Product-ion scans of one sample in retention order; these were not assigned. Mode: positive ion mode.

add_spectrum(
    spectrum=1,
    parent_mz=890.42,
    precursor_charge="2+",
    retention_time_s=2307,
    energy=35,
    peak_list=[(513.19, 10), (584.26, 40), (629.38, 9), (648.39, 6), (655.23, 65), (757.05, 8), (770.52, 7), (774.41, 7), (777.26, 6), (802.86, 6), (808.04, 12), (816.93, 40), (823.49, 100), (834.07, 7), (847.83, 11), (856.13, 92), (868.85, 6), (873.79, 5), (877.50, 11), (906.67, 9), (913.44, 6), (924.45, 64), (939.45, 12), (957.27, 94), (1007.65, 7), (1036.53, 9), (1118.69, 7), (1125.04, 47), (1142.00, 10), (1151.30, 21), (1196.25, 49), (1267.41, 6), (1280.25, 5), (1395.80, 13), (1396.57, 12), (1398.48, 6)]
)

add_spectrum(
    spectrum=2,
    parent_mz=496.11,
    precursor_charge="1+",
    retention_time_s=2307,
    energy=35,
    peak_list=[(149.88, 33), (160.12, 24), (186.86, 7), (201.39, 10), (268.32, 17), (275.09, 13), (276.17, 14), (291.31, 13), (312.15, 17), (314.29, 8), (317.28, 31), (326.03, 17), (335.20, 100), (343.23, 18), (359.92, 20), (365.24, 9), (367.66, 29), (372.12, 7), (378.65, 21), (380.10, 15), (384.56, 12), (394.35, 19), (410.12, 12), (414.41, 23), (415.74, 14), (423.39, 29), (442.26, 19), (450.39, 32), (452.38, 28), (454.09, 14), (464.25, 20), (465.04, 12), (479.26, 94), (481.32, 15), (482.16, 51), (488.89, 18)]
)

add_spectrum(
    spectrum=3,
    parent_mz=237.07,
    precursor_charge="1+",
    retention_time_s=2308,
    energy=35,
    peak_list=[(159.93, 100), (192.05, 4), (219.04, 4), (219.92, 3)]
)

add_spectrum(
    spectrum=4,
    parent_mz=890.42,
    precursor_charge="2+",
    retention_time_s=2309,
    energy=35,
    peak_list=[(384.23, 12), (513.29, 10), (584.26, 34), (629.12, 10), (655.36, 54), (724.95, 6), (726.31, 5), (760.31, 5), (782.35, 5), (786.63, 4), (802.91, 5), (807.73, 4), (816.86, 8), (823.44, 54), (832.37, 5), (834.06, 20), (856.26, 100), (858.05, 4), (865.40, 5), (871.54, 5), (906.62, 4), (924.46, 68), (957.23, 80), (1023.05, 4), (1023.68, 6), (1036.19, 6), (1061.31, 6), (1095.77, 7), (1125.17, 35), (1195.85, 9), (1196.46, 19), (1201.60, 8), (1228.03, 4), (1262.48, 4), (1396.24, 19), (1505.46, 5)]
)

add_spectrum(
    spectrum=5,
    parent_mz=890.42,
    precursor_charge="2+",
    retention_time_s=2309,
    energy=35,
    peak_list=[(384.32, 13), (500.01, 8), (513.32, 8), (584.29, 36), (629.11, 7), (655.31, 64), (656.16, 4), (676.36, 7), (757.08, 9), (777.45, 4), (807.90, 5), (816.71, 18), (818.29, 3), (823.39, 87), (824.23, 5), (824.86, 3), (833.87, 9), (856.23, 100), (871.82, 4), (924.41, 85), (925.49, 3), (939.31, 5), (957.20, 91), (958.21, 9), (990.31, 3), (1023.49, 6), (1107.29, 4), (1118.92, 3), (1120.07, 3), (1125.05, 45), (1126.18, 5), (1151.52, 8), (1196.15, 38), (1267.07, 7), (1280.53, 7), (1396.27, 25)]
)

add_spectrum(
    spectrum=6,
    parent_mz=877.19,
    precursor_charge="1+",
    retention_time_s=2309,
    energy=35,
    peak_list=[(370.25, 11), (411.41, 12), (442.33, 15), (448.22, 18), (460.23, 13), (488.53, 23), (537.18, 33), (548.32, 11), (581.32, 12), (582.30, 14), (598.94, 12), (607.30, 24), (644.41, 13), (669.17, 15), (695.19, 27), (698.27, 39), (716.29, 66), (717.37, 45), (750.24, 21), (759.29, 16), (764.34, 45), (782.90, 99), (788.52, 44), (791.44, 29), (792.38, 45), (796.99, 19), (812.21, 17), (824.51, 29), (834.04, 91), (842.41, 55), (845.52, 32), (847.37, 20), (855.51, 100), (860.12, 51), (863.26, 11), (866.33, 83)]
)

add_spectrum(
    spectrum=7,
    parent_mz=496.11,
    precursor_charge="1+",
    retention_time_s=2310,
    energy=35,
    peak_list=[(159.98, 21), (207.27, 16), (224.24, 8), (227.67, 13), (253.12, 8), (302.40, 15), (304.78, 15), (317.20, 25), (335.10, 57), (337.66, 8), (350.40, 21), (356.39, 12), (359.09, 12), (366.58, 11), (376.06, 25), (382.29, 12), (383.37, 14), (394.79, 10), (397.52, 38), (416.23, 18), (424.24, 26), (428.89, 24), (437.12, 26), (438.33, 11), (443.02, 23), (450.41, 34), (453.41, 13), (459.15, 12), (467.46, 9), (474.31, 18), (478.33, 85), (479.09, 100), (479.89, 17), (480.50, 21), (482.40, 21), (488.51, 41)]
)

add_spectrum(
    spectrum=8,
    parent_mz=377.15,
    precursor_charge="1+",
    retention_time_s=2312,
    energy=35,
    peak_list=[(243.00, 100), (359.16, 16)]
)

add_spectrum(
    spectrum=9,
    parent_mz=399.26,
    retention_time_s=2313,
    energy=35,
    peak_list=[(159.93, 21), (236.97, 100), (381.24, 10)]
)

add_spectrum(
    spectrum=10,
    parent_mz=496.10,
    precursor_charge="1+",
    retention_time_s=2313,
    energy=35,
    peak_list=[(159.74, 35), (203.33, 16), (223.95, 10), (286.12, 16), (287.27, 12), (307.07, 10), (317.41, 27), (326.09, 27), (334.03, 15), (335.13, 81), (341.27, 13), (347.68, 9), (349.15, 22), (366.25, 14), (388.02, 31), (389.34, 23), (391.38, 13), (394.26, 29), (398.32, 9), (428.28, 11), (432.83, 28), (436.39, 17), (451.56, 45), (452.20, 13), (453.31, 46), (453.99, 34), (459.35, 30), (460.36, 9), (461.18, 21), (462.83, 31), (464.65, 25), (471.43, 14), (478.63, 100), (479.36, 62), (480.61, 55), (490.57, 24)]
)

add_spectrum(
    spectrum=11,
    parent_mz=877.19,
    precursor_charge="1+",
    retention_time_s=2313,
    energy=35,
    peak_list=[(265.32, 8), (323.06, 10), (341.21, 12), (367.35, 11), (376.51, 8), (395.34, 14), (416.32, 20), (457.10, 14), (472.39, 12), (512.18, 11), (566.74, 11), (581.22, 100), (582.44, 23), (596.65, 23), (607.27, 20), (608.35, 27), (658.15, 8), (694.31, 31), (695.45, 11), (699.52, 10), (716.14, 21), (732.15, 7), (739.09, 27), (759.09, 37), (766.44, 8), (768.28, 15), (780.79, 26), (785.52, 20), (803.32, 7), (814.26, 12), (820.37, 20), (833.04, 11), (845.77, 38), (860.29, 20), (861.62, 33), (870.07, 33)]
)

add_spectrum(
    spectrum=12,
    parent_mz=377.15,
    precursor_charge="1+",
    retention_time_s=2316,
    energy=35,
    peak_list=[(243.02, 100), (359.17, 17)]
)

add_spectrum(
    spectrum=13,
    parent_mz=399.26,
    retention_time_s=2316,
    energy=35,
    peak_list=[(159.96, 20), (236.99, 100), (279.08, 2), (381.25, 11)]
)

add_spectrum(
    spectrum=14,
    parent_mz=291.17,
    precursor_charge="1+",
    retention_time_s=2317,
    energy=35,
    peak_list=[(83.97, 7), (131.90, 100), (243.15, 3), (246.10, 6), (273.08, 2)]
)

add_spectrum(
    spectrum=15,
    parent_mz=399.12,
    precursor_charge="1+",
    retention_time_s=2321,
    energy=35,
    peak_list=[(159.93, 21), (236.96, 100), (279.05, 3), (381.28, 15)]
)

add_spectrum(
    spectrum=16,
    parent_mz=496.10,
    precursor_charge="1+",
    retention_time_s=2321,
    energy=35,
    peak_list=[(149.14, 7), (187.21, 8), (197.05, 17), (217.10, 12), (268.11, 10), (274.97, 8), (303.65, 8), (327.17, 20), (329.26, 11), (331.75, 7), (334.09, 34), (347.43, 7), (359.57, 13), (365.17, 17), (366.24, 16), (367.13, 23), (369.96, 9), (375.93, 8), (381.38, 9), (383.07, 15), (397.08, 9), (403.46, 9), (421.25, 11), (428.56, 19), (431.90, 9), (432.84, 14), (449.29, 9), (450.40, 8), (459.33, 14), (460.55, 12), (477.34, 43), (478.23, 100), (486.23, 15), (486.85, 11), (488.09, 20), (496.34, 7)]
)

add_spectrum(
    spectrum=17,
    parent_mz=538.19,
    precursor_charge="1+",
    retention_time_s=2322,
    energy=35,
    peak_list=[(170.01, 10), (175.00, 2), (206.98, 24), (314.20, 5), (332.12, 28), (351.19, 4), (369.05, 4), (471.50, 3), (502.24, 4), (520.21, 100)]
)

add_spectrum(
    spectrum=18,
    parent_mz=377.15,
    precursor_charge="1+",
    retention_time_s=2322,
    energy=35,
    peak_list=[(243.02, 100), (359.13, 17)]
)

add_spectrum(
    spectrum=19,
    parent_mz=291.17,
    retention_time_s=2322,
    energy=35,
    peak_list=[(83.85, 7), (131.91, 100), (243.05, 3), (246.02, 6), (273.01, 2)]
)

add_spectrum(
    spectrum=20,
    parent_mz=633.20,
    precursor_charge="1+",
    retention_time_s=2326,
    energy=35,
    peak_list=[(290.97, 16), (308.13, 3), (308.99, 37), (453.13, 6), (471.03, 100), (614.39, 4)]
)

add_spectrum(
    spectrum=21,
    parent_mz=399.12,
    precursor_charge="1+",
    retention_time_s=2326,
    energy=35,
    peak_list=[(160.00, 17), (215.17, 4), (237.01, 100), (278.95, 3), (322.20, 2), (363.34, 4), (381.28, 56), (382.06, 3)]
)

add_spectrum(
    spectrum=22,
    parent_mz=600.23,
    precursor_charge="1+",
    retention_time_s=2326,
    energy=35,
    peak_list=[(187.03, 8), (204.08, 10), (218.99, 8), (230.99, 9), (245.17, 35), (249.03, 13), (358.26, 7), (372.46, 11), (385.13, 23), (397.20, 15), (398.16, 8), (402.89, 100), (430.93, 9), (438.26, 11), (468.32, 11), (474.93, 7), (486.30, 9), (492.57, 18), (505.19, 8), (510.24, 19), (511.20, 7), (517.87, 9), (520.09, 12), (525.60, 12), (543.97, 8), (555.30, 8), (563.59, 12), (564.59, 18), (567.63, 11), (569.12, 11), (580.88, 7), (581.71, 28), (582.49, 24), (583.39, 12), (585.15, 7), (590.75, 16)]
)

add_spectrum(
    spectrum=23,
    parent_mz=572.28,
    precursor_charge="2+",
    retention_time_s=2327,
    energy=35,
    peak_list=[(187.05, 20), (268.10, 2), (288.15, 7), (401.17, 2), (438.06, 2), (456.19, 7), (457.44, 2), (458.33, 2), (500.17, 12), (515.49, 4), (518.58, 4), (550.26, 2), (554.22, 8), (629.00, 5), (644.31, 11), (743.26, 2), (757.07, 2), (838.26, 2), (856.17, 17), (858.28, 9), (939.29, 17), (957.17, 100)]
)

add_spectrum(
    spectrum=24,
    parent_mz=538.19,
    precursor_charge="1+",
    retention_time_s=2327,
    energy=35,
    peak_list=[(170.04, 13), (175.00, 4), (206.97, 23), (314.10, 5), (332.21, 26), (351.13, 5), (369.18, 4), (502.25, 3), (520.22, 100)]
)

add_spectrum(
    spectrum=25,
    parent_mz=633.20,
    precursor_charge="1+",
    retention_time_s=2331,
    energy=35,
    peak_list=[(291.00, 17), (308.48, 8), (309.10, 32), (452.95, 5), (470.97, 100)]
)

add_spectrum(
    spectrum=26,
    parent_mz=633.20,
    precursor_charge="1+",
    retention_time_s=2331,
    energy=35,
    peak_list=[(274.15, 4), (290.89, 11), (291.98, 11), (308.88, 26), (309.96, 38), (418.44, 2), (453.23, 3), (471.05, 52), (472.12, 100), (526.28, 2), (544.91, 4), (598.52, 2), (604.52, 4), (616.47, 2), (620.16, 2)]
)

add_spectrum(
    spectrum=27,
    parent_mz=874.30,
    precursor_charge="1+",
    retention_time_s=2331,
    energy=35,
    peak_list=[(318.28, 21), (354.93, 18), (364.27, 24), (399.45, 18), (456.17, 25), (500.23, 15), (505.14, 21), (512.43, 15), (532.24, 15), (567.06, 16), (578.23, 27), (594.08, 15), (596.31, 21), (610.39, 16), (612.72, 19), (626.28, 22), (632.98, 40), (712.43, 14), (723.96, 100), (725.41, 32), (732.10, 83), (755.36, 24), (760.14, 22), (792.62, 26), (793.82, 63), (803.98, 77), (809.14, 63), (812.49, 53), (816.32, 49), (819.49, 43), (822.05, 24), (841.81, 14), (843.21, 15), (844.72, 41), (856.05, 21), (857.61, 78)]
)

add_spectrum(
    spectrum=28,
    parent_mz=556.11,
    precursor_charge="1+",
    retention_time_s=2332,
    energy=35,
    peak_list=[(161.96, 2), (409.99, 100)]
)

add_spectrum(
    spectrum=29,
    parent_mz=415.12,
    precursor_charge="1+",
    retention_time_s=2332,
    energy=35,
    peak_list=[(145.99, 16), (159.97, 5), (162.88, 4), (176.12, 3), (192.99, 5), (221.00, 8), (221.98, 4), (253.05, 100), (282.09, 2), (294.09, 31), (299.93, 4), (326.05, 15), (382.17, 5), (384.20, 4), (396.36, 3), (397.20, 7)]
)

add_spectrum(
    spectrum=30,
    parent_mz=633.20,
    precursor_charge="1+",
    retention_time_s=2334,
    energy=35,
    peak_list=[(291.02, 18), (308.35, 4), (309.06, 36), (453.04, 5), (471.00, 100)]
)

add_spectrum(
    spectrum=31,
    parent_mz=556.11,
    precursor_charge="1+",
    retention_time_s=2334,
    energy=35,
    peak_list=[(161.97, 2), (409.98, 100)]
)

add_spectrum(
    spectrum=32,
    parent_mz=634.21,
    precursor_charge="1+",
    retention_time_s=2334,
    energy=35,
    peak_list=[(291.04, 10), (292.08, 10), (308.88, 26), (310.05, 24), (454.10, 6), (470.97, 38), (472.11, 100), (575.07, 2), (616.38, 4)]
)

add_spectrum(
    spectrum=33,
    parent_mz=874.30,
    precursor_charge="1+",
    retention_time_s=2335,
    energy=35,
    peak_list=[(312.52, 20), (381.08, 9), (400.20, 12), (502.03, 28), (510.31, 11), (526.81, 19), (545.72, 24), (556.65, 26), (563.05, 8), (588.07, 46), (636.51, 21), (642.81, 12), (648.50, 24), (650.30, 13), (657.39, 27), (661.97, 13), (675.29, 12), (678.63, 13), (704.31, 19), (708.47, 13), (711.90, 11), (713.52, 15), (725.06, 11), (727.92, 22), (737.82, 9), (738.92, 22), (744.55, 9), (770.37, 53), (777.59, 15), (809.22, 10), (816.79, 100), (821.91, 11), (836.52, 19), (851.48, 11), (856.21, 28), (862.40, 54)]
)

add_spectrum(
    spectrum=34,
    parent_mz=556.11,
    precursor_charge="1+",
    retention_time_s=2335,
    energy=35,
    peak_list=[(410.00, 100), (411.06, 11), (538.28, 2)]
)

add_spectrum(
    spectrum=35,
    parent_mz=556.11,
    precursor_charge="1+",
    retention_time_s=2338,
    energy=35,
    peak_list=[(161.99, 2), (409.98, 100)]
)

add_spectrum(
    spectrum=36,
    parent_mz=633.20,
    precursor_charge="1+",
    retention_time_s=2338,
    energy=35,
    peak_list=[(291.03, 7), (292.10, 8), (308.14, 3), (308.96, 30), (309.90, 29), (454.23, 4), (471.05, 40), (472.03, 100), (543.20, 3), (545.80, 3), (587.82, 2), (616.54, 2)]
)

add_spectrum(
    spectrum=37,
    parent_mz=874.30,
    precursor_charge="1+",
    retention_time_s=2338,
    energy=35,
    peak_list=[(335.35, 18), (401.27, 20), (448.10, 23), (499.45, 16), (500.23, 28), (534.28, 15), (538.47, 16), (541.30, 24), (546.47, 16), (595.21, 36), (611.25, 17), (618.35, 18), (629.55, 19), (633.16, 39), (646.35, 21), (654.85, 15), (725.45, 41), (727.52, 34), (734.37, 21), (737.28, 18), (747.57, 17), (750.53, 15), (758.28, 34), (764.41, 73), (792.20, 28), (798.43, 15), (817.08, 33), (818.06, 27), (831.07, 35), (836.87, 39), (845.05, 100), (848.69, 29), (849.84, 33), (855.66, 90), (856.56, 31), (862.40, 34)]
)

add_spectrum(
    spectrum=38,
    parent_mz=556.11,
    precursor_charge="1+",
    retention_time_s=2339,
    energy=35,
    peak_list=[(410.01, 100), (411.03, 7)]
)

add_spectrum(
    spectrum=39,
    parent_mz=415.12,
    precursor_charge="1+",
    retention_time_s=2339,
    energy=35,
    peak_list=[(145.94, 21), (159.95, 3), (163.09, 3), (176.07, 3), (192.94, 5), (221.07, 17), (221.88, 3), (252.95, 100), (280.63, 2), (290.04, 2), (294.16, 6), (297.05, 2), (300.14, 3), (326.16, 3), (382.18, 9), (383.24, 7), (384.09, 7), (396.18, 5), (397.11, 8), (398.01, 3), (405.75, 2)]
)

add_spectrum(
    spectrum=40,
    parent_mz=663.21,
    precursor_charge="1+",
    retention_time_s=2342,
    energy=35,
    peak_list=[(321.08, 29), (338.46, 13), (339.14, 96), (482.80, 5), (500.92, 100), (645.34, 3)]
)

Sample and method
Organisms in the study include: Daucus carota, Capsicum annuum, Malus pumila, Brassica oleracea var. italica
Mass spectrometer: LTQ-FT (Thermo Fisher Scientific)
This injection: tissue: stalk and floret; organism: Brassica oleracea var. italica; isolate: KDRI2022_SE62_KP002
Study: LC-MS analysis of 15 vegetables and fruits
